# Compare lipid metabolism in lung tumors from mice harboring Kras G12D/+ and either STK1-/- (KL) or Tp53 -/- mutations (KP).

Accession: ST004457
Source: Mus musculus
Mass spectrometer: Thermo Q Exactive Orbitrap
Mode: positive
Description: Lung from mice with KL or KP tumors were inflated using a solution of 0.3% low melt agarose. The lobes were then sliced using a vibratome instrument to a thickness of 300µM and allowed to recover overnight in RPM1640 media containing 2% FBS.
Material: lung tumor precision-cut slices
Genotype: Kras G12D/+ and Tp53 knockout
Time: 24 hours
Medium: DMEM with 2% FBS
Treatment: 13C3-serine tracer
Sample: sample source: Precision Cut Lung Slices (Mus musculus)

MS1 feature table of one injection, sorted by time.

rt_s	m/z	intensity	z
702	1550.115	6.7e5	-
702	1435.121	2.4e6	1
702	1567.134	1.8e6	-
702	672.494	1.5e6	-
703	1472.106	1.3e6	1
703	1448.103	9.4e5	1
703	1545.090	9.2e5	1
703	746.511	2.0e6	-
703	1472.065	1.7e6	1
703	1466.908	1.1e6	-
703	1430.055	1.1e6	1
703	1590.135	8.0e5	-
704	858.584	2.6e6	1
704	770.510	2.0e6	1
704	747.513	1.6e6	-
704	864.589	8.6e5	-
704	856.583	3.5e6	-
705	702.587	1.4e6	-
705	1425.063	8.9e5	-
705	704.593	8.0e5	-
705	674.510	7.9e5	-
706	742.272	1.8e6	-
706	723.025	1.8e6	-
706	898.775	1.7e6	-
706	693.515	1.3e6	-
706	901.019	1.0e6	-
706	762.527	8.2e5	-
706	724.003	8.0e5	-
706	822.583	7.7e5	-
706	946.784	5.2e6	1
706	702.542	1.3e6	-
706	813.679	1.3e6	-
706	763.602	1.3e6	-
706	926.807	1.2e6	-
706	904.814	1.2e6	-
706	728.522	8.1e5	-
706	743.297	7.8e5	-
707	1422.052	5.3e6	1
707	840.573	4.2e6	-
707	843.583	3.2e6	-
707	857.588	2.3e6	-
707	549.487	1.9e6	1
707	1481.061	1.1e6	-
707	837.520	9.9e5	-
707	844.737	6.7e5	-
707	678.505	6.6e5	-
707	822.600	4.1e6	1
707	920.769	3.8e6	1
707	840.590	1.5e6	-
707	738.660	1.2e6	-
707	886.821	1.2e6	-
707	1454.059	1.2e6	-
707	930.848	1.1e6	1
707	816.573	1.0e6	-
707	712.489	9.7e5	-
707	932.862	8.9e5	-
707	752.522	7.8e5	-
707	845.740	6.3e5	-
708	768.553	3.0e6	-
708	686.555	2.8e6	-
708	812.674	1.7e6	-
708	704.558	1.4e6	-
708	747.600	1.4e6	-
708	782.722	1.1e6	-
708	906.789	1.1e6	-
708	1498.119	1.0e6	-
708	905.593	1.0e6	-
708	974.817	9.8e5	-
708	841.576	2.8e6	1
708	774.711	2.8e6	-
708	762.600	2.5e6	-
708	742.536	1.4e6	-
708	556.529	1.1e6	-
708	908.769	9.1e5	-
708	804.572	5.8e5	-
709	828.550	5.3e6	1
709	742.573	3.1e6	-
709	814.574	2.0e6	1
709	748.585	1.2e6	-
709	725.531	1.1e6	-
709	994.784	1.1e6	-
709	517.446	7.7e5	-
709	586.438	7.2e5	-
710	1526.115	5.7e6	1
710	1496.066	3.6e6	1
710	844.587	1.4e6	-
710	1472.067	1.3e6	-
710	506.492	1.2e6	-
710	1570.082	2.9e6	1
710	1488.098	2.8e6	1
710	1597.123	1.2e6	-
710	1484.066	1.0e6	-
710	748.604	8.0e5	-
711	1572.124	2.1e6	1
711	623.502	1.8e6	-
711	833.637	1.3e6	-
711	820.524	1.1e6	-
711	786.503	1.1e6	1
711	793.307	8.2e5	-
711	772.045	8.1e5	-
